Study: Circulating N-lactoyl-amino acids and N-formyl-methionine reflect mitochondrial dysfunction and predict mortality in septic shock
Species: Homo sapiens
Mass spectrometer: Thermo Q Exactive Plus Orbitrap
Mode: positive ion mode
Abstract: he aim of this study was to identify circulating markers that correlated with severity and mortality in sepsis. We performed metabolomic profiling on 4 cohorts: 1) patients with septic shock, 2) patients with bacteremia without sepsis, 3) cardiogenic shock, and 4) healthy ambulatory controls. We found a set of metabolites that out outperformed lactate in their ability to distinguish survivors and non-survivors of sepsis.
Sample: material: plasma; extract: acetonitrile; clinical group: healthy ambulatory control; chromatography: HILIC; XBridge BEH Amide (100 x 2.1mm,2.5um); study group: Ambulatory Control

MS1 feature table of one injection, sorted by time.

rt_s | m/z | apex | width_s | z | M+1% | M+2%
414 | 359.043 | 4.3e5 | 36 | - | - | -
414 | 257.074 | 3.5e5 | 11 | 1 | 10 | -
414 | 114.066 | 2.4e5 | 79 | - | - | -
414 | 176.103 | 1.7e5 | 16 | - | - | -
414 | 135.096 | 1.5e5 | 26 | - | - | -
414 | 396.989 | 1.3e5 | 16 | - | - | -
414 | 211.069 | 1.1e5 | 10 | - | - | -
414 | 353.036 | 1.0e5 | 27 | - | - | -
414 | 375.018 | 6.4e4 | 24 | - | - | -
414 | 198.037 | 6.0e4 | 11 | - | - | -
414 | 171.076 | 5.2e4 | 21 | - | - | -
414 | 457.010 | 5.0e4 | 15 | - | - | -
414 | 273.049 | 4.9e4 | 9 | - | - | -
414 | 695.098 | 4.2e4 | 9 | - | - | -
414 | 673.116 | 4.0e4 | 12 | - | - | -
414 | 727.029 | 3.9e4 | 10 | - | - | -
414 | 441.145 | 3.3e4 | 5 | - | - | -
414 | 175.108 | 3.1e4 | 16 | - | - | -
414 | 145.050 | 3.1e4 | 13 | - | - | -
414 | 227.043 | 3.1e4 | 9 | - | - | -
414 | 435.029 | 2.8e4 | 18 | - | - | -
414 | 156.083 | 2.7e4 | 19 | - | - | -
414 | 749.011 | 2.6e4 | 9 | - | - | -
416 | 342.188 | 2.8e5 | 7 | - | - | -
416 | 450.158 | 5.2e4 | 6 | - | - | -
416 | 227.064 | 4.6e4 | 14 | - | - | -
416 | 217.130 | 4.4e4 | 6 | - | - | -
416 | 85.028 | 4.4e4 | 15 | - | - | -
416 | 156.070 | 4.0e4 | 11 | - | - | -
416 | 92.037 | 4.0e4 | 21 | - | - | -
416 | 320.034 | 3.1e4 | 16 | - | - | -
416 | 271.090 | 2.5e4 | 9 | - | - | -
417 | 300.167 | 1.2e5 | 10 | - | - | -
417 | 129.102 | 8.7e4 | 13 | - | - | -
417 | 277.139 | 5.8e4 | 10 | - | - | -
417 | 325.113 | 4.9e4 | 9 | - | - | -
417 | 336.008 | 3.1e4 | 11 | - | - | -
417 | 173.140 | 3.0e4 | 5 | - | - | -
418 | 331.147 | 5.1e5 | 10 | 1 | 10 | -
418 | 132.077 | 2.8e5 | 38 | - | - | -
418 | 347.121 | 2.6e5 | 10 | 1 | 15 | -
418 | 527.158 | 2.3e5 | 8 | 1 | 25 | -
418 | 104.071 | 2.2e5 | 75 | - | - | -
418 | 381.025 | 1.7e5 | 40 | - | - | -
418 | 353.141 | 1.7e5 | 10 | - | - | -
418 | 317.132 | 1.5e5 | 8 | - | - | -
418 | 522.203 | 1.3e5 | 9 | - | - | -
418 | 323.152 | 1.1e5 | 6 | - | - | -
418 | 543.132 | 9.4e4 | 8 | - | - | -
418 | 333.106 | 9.3e4 | 8 | - | - | -
418 | 173.128 | 8.1e4 | 15 | - | - | -
418 | 347.017 | 7.0e4 | 41 | - | - | -
418 | 199.069 | 6.3e4 | 13 | - | - | -
418 | 232.140 | 5.0e4 | 8 | - | - | -
418 | 157.074 | 4.7e4 | 33 | - | - | -
418 | 360.047 | 4.0e4 | 41 | - | - | -
418 | 324.149 | 3.6e4 | 12 | - | - | -
418 | 494.967 | 3.4e4 | 14 | - | - | -
418 | 139.050 | 3.2e4 | 36 | - | - | -
418 | 260.074 | 3.1e4 | 20 | - | - | -
418 | 156.084 | 3.1e4 | 23 | - | - | -
418 | 283.160 | 3.0e4 | 9 | - | - | -
418 | 397.000 | 2.7e4 | 47 | - | - | -
418 | 211.105 | 2.5e4 | 8 | - | - | -
419 | 430.161 | 6.8e4 | 65 | - | - | -
419 | 339.126 | 4.2e4 | 8 | - | - | -
419 | 156.070 | 3.2e4 | 35 | - | - | -
419 | 263.056 | 2.8e4 | 64 | - | - | -
419 | 239.139 | 2.8e4 | 6 | - | - | -
419 | 261.077 | 2.7e4 | 48 | - | - | -
419 | 262.081 | 2.7e4 | 17 | - | - | -
421 | 403.007 | 5.8e4 | 47 | - | - | -
421 | 501.198 | 3.2e4 | 48 | - | - | -
421 | 418.981 | 2.6e4 | 38 | - | - | -
421 | 261.088 | 2.5e4 | 10 | - | - | -
422 | 291.155 | 3.6e5 | 10 | 1 | 12 | -
422 | 297.175 | 2.2e5 | 8 | - | - | -
422 | 185.032 | 1.0e5 | 29 | - | - | -
422 | 247.140 | 9.7e4 | 8 | - | - | -
422 | 314.182 | 9.0e4 | 9 | - | - | -
422 | 119.082 | 6.1e4 | 44 | - | - | -
422 | 198.085 | 5.6e4 | 29 | - | - | -
422 | 255.134 | 5.5e4 | 8 | - | - | -
422 | 111.075 | 5.0e4 | 31 | - | - | -
422 | 151.048 | 3.9e4 | 31 | - | - | -
422 | 332.193 | 3.5e4 | 6 | - | - | -
422 | 146.092 | 3.1e4 | 22 | - | - | -
422 | 189.123 | 3.0e4 | 10 | - | - | -
422 | 155.043 | 2.8e4 | 30 | - | - | -
423 | 84.081 | 9.5e4 | 14 | - | - | -
423 | 219.134 | 4.4e4 | 10 | - | - | -
423 | 273.144 | 2.9e4 | 10 | - | - | -
424 | 246.145 | 2.5e4 | 5 | - | - | -
424 | 571.069 | 2.4e4 | 10 | - | - | -
426 | 278.987 | 4.5e5 | 12 | 1 | 5 | 11
426 | 284.995 | 2.4e5 | 30 | - | - | -
426 | 169.058 | 2.1e5 | 36 | - | - | -
426 | 306.977 | 1.3e5 | 31 | - | - | -
426 | 300.969 | 5.1e4 | 24 | - | - | -
426 | 194.033 | 4.5e4 | 37 | - | - | -
426 | 281.048 | 4.5e4 | 65 | - | - | -
426 | 322.077 | 3.7e4 | 7 | - | - | -
426 | 286.991 | 3.3e4 | 13 | - | - | -
426 | 346.969 | 3.3e4 | 29 | - | - | -
426 | 304.162 | 3.2e4 | 9 | - | - | -
426 | 322.951 | 2.9e4 | 33 | - | - | -
426 | 577.086 | 2.6e4 | 13 | - | - | -
426 | 593.050 | 2.5e4 | 12 | - | - | -
428 | 196.010 | 4.5e4 | 29 | - | - | -
428 | 214.059 | 4.5e4 | 25 | - | - | -
430 | 225.123 | 3.7e5 | 8 | 1 | 10 | 4
430 | 233.150 | 1.7e5 | 5 | - | - | -
430 | 178.059 | 1.6e5 | 46 | - | - | -
430 | 226.116 | 1.6e5 | 14 | 1 | 10 | -
430 | 242.090 | 1.1e5 | 13 | - | - | -
430 | 204.134 | 7.8e4 | 12 | - | - | -
430 | 211.108 | 6.1e4 | 9 | - | - | -
434 | 302.135 | 9.5e4 | 14 | - | - | -
434 | 375.098 | 6.5e4 | 64 | - | - | -
434 | 142.939 | 5.2e4 | 70 | - | - | -
434 | 446.135 | 3.8e4 | 47 | - | - | -
434 | 239.139 | 2.5e4 | 5 | - | - | -
436 | 370.074 | 4.0e4 | 18 | - | - | -
436 | 251.160 | 4.0e4 | 8 | - | - | -
436 | 402.098 | 2.8e4 | 64 | - | - | -
436 | 257.180 | 2.5e4 | 7 | - | - | -
438 | 290.171 | 4.7e4 | 7 | - | - | -
438 | 142.026 | 2.7e4 | 80 | - | - | -
438 | 196.118 | 2.6e4 | 20 | - | - | -
440 | 359.124 | 1.1e5 | 68 | - | - | -
440 | 206.055 | 6.8e4 | 18 | - | - | -
440 | 232.141 | 4.5e4 | 9 | - | - | -
440 | 316.921 | 2.9e4 | 64 | - | - | -
441 | 184.073 | 5.5e5 | 18 | 1 | 5 | -
441 | 304.162 | 2.9e5 | 8 | 1 | 11 | -
441 | 234.918 | 1.5e5 | 64 | - | - | -
441 | 164.921 | 7.5e4 | 69 | - | - | -
441 | 530.788 | 6.1e4 | 14 | 2 | 64 | -
441 | 186.995 | 4.0e4 | 68 | - | - | -
441 | 203.053 | 3.5e4 | 60 | - | - | -
441 | 427.095 | 2.7e4 | 9 | - | - | -
443 | 168.946 | 1.6e5 | 67 | - | - | -
443 | 184.920 | 7.0e4 | 67 | - | - | -
443 | 258.980 | 5.2e4 | 69 | - | - | -
443 | 289.071 | 3.0e4 | 65 | - | - | -
443 | 259.140 | 2.8e4 | 20 | - | - | -
443 | 279.155 | 2.6e4 | 12 | - | - | -
444 | 250.892 | 7.1e4 | 65 | - | - | -
444 | 290.884 | 2.6e4 | 51 | - | - | -
447 | 276.155 | 8.3e4 | 11 | - | - | -
447 | 386.124 | 3.2e4 | 67 | - | - | -
447 | 272.172 | 2.5e4 | 12 | - | - | -
448 | 274.910 | 5.1e4 | 53 | - | - | -
448 | 266.923 | 2.7e4 | 54 | - | - | -
449 | 144.928 | 5.7e5 | 50 | - | - | -
449 | 226.988 | 7.4e4 | 65 | - | - | -
449 | 184.108 | 6.0e4 | 17 | - | - | -
449 | 250.949 | 5.7e4 | 63 | - | - | -
451 | 689.211 | 7.6e4 | 8 | - | - | -
451 | 78.956 | 6.2e4 | 74 | - | - | -
451 | 684.255 | 4.3e4 | 7 | - | - | -
451 | 154.061 | 2.7e4 | 22 | - | - | -
453 | 164.074 | 4.9e4 | 17 | - | - | -
453 | 188.115 | 3.9e4 | 5 | - | - | -
453 | 375.224 | 3.6e4 | 7 | - | - | -
455 | 88.076 | 6.0e5 | 48 | - | - | -
455 | 186.912 | 1.5e5 | 51 | - | - | -
455 | 204.148 | 1.4e5 | 11 | - | - | -
455 | 158.129 | 7.2e4 | 11 | - | - | -
455 | 226.904 | 6.9e4 | 49 | - | - | -
455 | 202.886 | 4.7e4 | 51 | - | - | -
455 | 146.926 | 4.3e4 | 68 | - | - | -
455 | 268.915 | 3.6e4 | 49 | - | - | -
455 | 172.108 | 3.2e4 | 11 | - | - | -
455 | 252.972 | 2.6e4 | 88 | - | - | -
457 | 129.957 | 2.6e4 | 67 | - | - | -
459 | 399.144 | 1.1e5 | 22 | 1 | 18 | -
459 | 315.068 | 5.0e4 | 30 | - | - | -
460 | 242.642 | 4.1e4 | 7 | - | - | -
463 | 216.146 | 2.5e4 | 9 | - | - | -
465 | 479.003 | 2.9e4 | 74 | - | - | -
467 | 80.948 | 2.4e4 | 58 | - | - | -
468 | 236.998 | 1.2e5 | 119 | - | - | -
468 | 242.878 | 3.0e4 | 54 | - | - | -
468 | 204.923 | 2.7e4 | 50 | - | - | -
469 | 318.059 | 4.3e4 | 78 | - | - | -
469 | 340.883 | 3.1e4 | 47 | - | - | -
472 | 174.124 | 3.3e5 | 12 | - | - | -
472 | 160.901 | 7.2e4 | 66 | - | - | -
472 | 315.069 | 4.2e4 | 7 | - | - | -
472 | 239.001 | 3.2e4 | 62 | - | - | -
472 | 471.976 | 2.5e4 | 64 | - | - | -
473 | 164.930 | 5.3e5 | 51 | - | - | -
473 | 144.928 | 5.2e5 | 17 | - | - | -
473 | 339.038 | 1.2e5 | 58 | - | - | -
473 | 262.907 | 8.8e4 | 33 | - | - | -
473 | 361.020 | 8.4e4 | 53 | - | - | -
473 | 242.907 | 6.2e4 | 37 | - | - | -
473 | 457.021 | 4.2e4 | 50 | - | - | -
473 | 279.686 | 2.8e4 | 16 | - | - | -
